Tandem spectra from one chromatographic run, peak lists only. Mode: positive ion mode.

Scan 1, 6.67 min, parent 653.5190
very strong [> 50 %] | 527.5009, 636.5512, 623.4764, 319.2190, 377.2306, 93.0692, 602.4008
strong [20–50 %] | 135.1154, 634.4106, 125.0951, 616.4783, 175.1443, 354.2596, 213.1672

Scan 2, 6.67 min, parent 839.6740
very strong [> 50 %] | 485.3549, 447.3079, 510.3816, 229.1609, 131.0955, 184.0766
strong [20–50 %] | 668.4388, 684.4888, 144.1306, 655.4929, 439.3335, 256.1794, 293.1999, 742.3710

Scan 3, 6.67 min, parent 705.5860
very strong [> 50 %] | 409.2907, 353.2636, 319.2196
strong [20–50 %] | 375.2540, 703.4781

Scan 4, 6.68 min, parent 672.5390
very strong [> 50 %] | 375.2523, 319.2211
strong [20–50 %] | 376.2523
medium [5–20 %] | 156.1382, 320.2249, 335.2162

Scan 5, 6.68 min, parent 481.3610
very strong [> 50 %] | 481.3648
medium [5–20 %] | 448.2581
weak [≤ 5 %] | 244.1507, 283.1785, 187.0350, 189.0955, 421.2982, 315.2015, 449.2611, 467.3426, 441.3509, 329.2427, 465.3498, 315.2205

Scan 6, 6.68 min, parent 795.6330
very strong [> 50 %] | 163.0374, 135.0488, 633.4665, 793.5488, 336.2698, 79.0568
strong [20–50 %] | 309.3585, 498.3054, 184.0700, 177.0540, 629.4117, 495.3689, 539.4706, 599.4928

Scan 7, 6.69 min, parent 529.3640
very strong [> 50 %] | 376.2082, 362.1375, 487.3057, 375.2049, 489.3261, 432.2829, 513.3484, 431.2711
strong [20–50 %] | 511.2997, 488.2964, 511.3360, 491.3419, 513.3821, 467.3569

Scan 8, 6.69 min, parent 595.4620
very strong [> 50 %] | 317.2121, 321.2428
strong [20–50 %] | 466.4407, 315.1902, 259.2013, 368.3433, 581.4530
medium [5–20 %] | 261.2219, 133.0845, 320.2288, 310.2906, 300.1983, 299.2001, 541.4605

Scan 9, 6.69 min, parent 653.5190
very strong [> 50 %] | 615.4598, 319.9469, 299.0939, 376.2603
strong [20–50 %] | 105.0719, 592.2797, 349.2397, 635.5237, 321.2087, 643.1612, 83.0881, 479.3077, 322.2453, 376.2992

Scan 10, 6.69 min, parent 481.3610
very strong [> 50 %] | 481.3623
weak [≤ 5 %] | 315.2289, 464.2891, 133.0837, 466.3196, 441.3003, 195.1215, 443.2588, 191.1136, 312.1339, 441.2779, 442.3260, 164.0744, 317.2327

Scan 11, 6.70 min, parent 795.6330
very strong [> 50 %] | 163.0380, 184.0703
strong [20–50 %] | 189.0739, 135.0415, 335.2729, 214.9966, 537.3178, 164.0465, 785.7940, 722.5408, 266.0805, 795.6238, 477.3091
medium [5–20 %] | 177.0580

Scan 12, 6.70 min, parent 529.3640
very strong [> 50 %] | 375.2067
strong [20–50 %] | 431.2652, 431.2877, 488.3394
medium [5–20 %] | 376.2032, 375.1851, 490.3610, 309.1865, 469.2864, 177.1598, 375.3295, 375.3650, 432.2860, 446.2673

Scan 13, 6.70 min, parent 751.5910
very strong [> 50 %] | 199.1602, 611.4499, 84.0497, 431.2281, 631.3508, 353.2722, 637.4594
strong [20–50 %] | 751.5849, 748.6042, 233.1904, 73.0247, 245.1476, 718.4630, 719.4664

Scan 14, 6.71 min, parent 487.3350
very strong [> 50 %] | 375.2101
strong [20–50 %] | 376.2067, 319.1451, 431.2739
medium [5–20 %] | 123.0749, 432.2820, 125.0949, 433.2799
weak [≤ 5 %] | 375.3076, 411.2786, 169.0452, 375.3702, 345.3675, 470.3674

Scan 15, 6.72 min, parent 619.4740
very strong [> 50 %] | 324.3056, 426.3771, 308.3011, 395.2535, 136.1197, 324.2887
strong [20–50 %] | 190.2058, 490.3275, 496.4216, 107.0888, 447.3644, 307.2862, 358.2595, 577.4160

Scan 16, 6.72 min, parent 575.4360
very strong [> 50 %] | 557.4586, 163.0398
strong [20–50 %] | 319.2241, 211.1274, 389.2627, 363.1661, 119.0847, 557.4426, 235.1097, 145.0272, 559.4833, 187.1459, 164.0408, 558.4864

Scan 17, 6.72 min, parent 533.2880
very strong [> 50 %] | 533.2830
strong [20–50 %] | 531.3872, 177.1826, 515.4452, 273.8000
medium [5–20 %] | 363.7935, 330.2931, 149.1373, 496.2722, 516.2971, 495.3425, 191.1021, 262.2473, 319.2552

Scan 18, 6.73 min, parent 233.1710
very strong [> 50 %] | 233.1703
medium [5–20 %] | 163.1496, 215.0902, 145.0711, 122.0817, 105.0727, 117.0704, 203.0723, 107.0920, 172.1385

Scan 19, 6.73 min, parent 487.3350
very strong [> 50 %] | 375.2096
strong [20–50 %] | 376.2118, 431.2768, 432.2759
medium [5–20 %] | 157.0969, 472.3387, 397.2876, 471.3615, 109.1038, 195.1215, 232.1372, 457.3559, 449.3311, 433.2826

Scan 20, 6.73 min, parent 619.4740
very strong [> 50 %] | 469.9556
strong [20–50 %] | 603.4368, 342.3083, 324.2968, 342.2968, 245.2195, 340.3003, 528.3728, 187.0677, 178.0583, 123.1209
medium [5–20 %] | 601.5141, 175.1448, 584.4490

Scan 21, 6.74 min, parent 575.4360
very strong [> 50 %] | 412.3751, 273.2328, 453.7776, 533.4557, 557.2903, 448.4810, 493.1937, 431.3410, 163.1469, 558.3665, 520.4174, 534.3132, 139.1101
strong [20–50 %] | 559.5329

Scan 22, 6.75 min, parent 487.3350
very strong [> 50 %] | 375.2080, 431.2789
strong [20–50 %] | 191.1417, 389.2737, 446.2648, 471.3794, 177.1112, 187.1194, 432.2757, 431.2481, 407.2238, 319.1524, 417.2897, 434.2535

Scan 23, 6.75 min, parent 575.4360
very strong [> 50 %] | 558.4589, 170.0596, 458.9041, 279.2338, 173.1345
strong [20–50 %] | 167.0878, 278.2203, 539.4438, 558.5253, 275.2393, 97.0619, 250.2254, 298.1568, 223.1408

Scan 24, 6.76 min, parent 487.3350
very strong [> 50 %] | 190.1293, 110.1024, 109.0985
strong [20–50 %] | 449.3094, 163.1194, 138.1405, 170.1124, 258.1200, 448.2969, 375.2040, 163.1430, 175.1516, 320.1499
medium [5–20 %] | 376.1971

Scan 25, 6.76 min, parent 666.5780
very strong [> 50 %] | 184.0755
strong [20–50 %] | 243.2060, 184.0657, 648.5033
medium [5–20 %] | 341.0193, 121.1051, 337.2675, 245.2254, 261.2302, 313.2704, 478.1706, 426.3606, 151.0966, 353.2787

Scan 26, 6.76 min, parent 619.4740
very strong [> 50 %] | 177.0566, 145.0289
strong [20–50 %] | 178.0547, 324.2841, 146.0301
medium [5–20 %] | 342.2945, 179.0554, 324.3070, 117.0309, 121.0984, 306.2775, 77.0404, 317.2332, 417.2969

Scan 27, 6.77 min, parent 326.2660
very strong [> 50 %] | 309.2791
strong [20–50 %] | 308.2957, 307.3180
medium [5–20 %] | 182.9937, 310.2944, 311.2437, 149.1355, 133.0860, 121.1011, 310.2823, 215.8899, 120.0899, 94.0767, 62.0613

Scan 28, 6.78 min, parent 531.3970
very strong [> 50 %] | 119.0860
medium [5–20 %] | 262.2599, 133.0630, 120.0901, 503.3441, 105.0671, 104.0633
weak [≤ 5 %] | 235.1479, 157.1015, 207.1389

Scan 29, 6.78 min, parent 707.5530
very strong [> 50 %] | 705.5179
strong [20–50 %] | 594.4012, 281.0609, 289.1327

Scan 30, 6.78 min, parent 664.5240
very strong [> 50 %] | 184.0748, 650.6434
strong [20–50 %] | 279.2306, 633.5120, 147.1200, 264.2368, 575.3931, 243.2114, 191.1149, 355.3040
medium [5–20 %] | 355.2823, 227.1354, 261.2249, 648.3928

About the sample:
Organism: Lecanicillium psalliotae
Acquired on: Xevo TQ MS
Study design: Pure cultures of the hyperparasitic fungus Lecanicillium psalliotae were grown on different solid substrates (oats, brown rice, white rice, coffee) to compare their metabolite profiles. Runs include blanks and a pooled QC.
Strain: H35
Medium: brown rice
Dataset: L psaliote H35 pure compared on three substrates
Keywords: Hyperparasite fungi
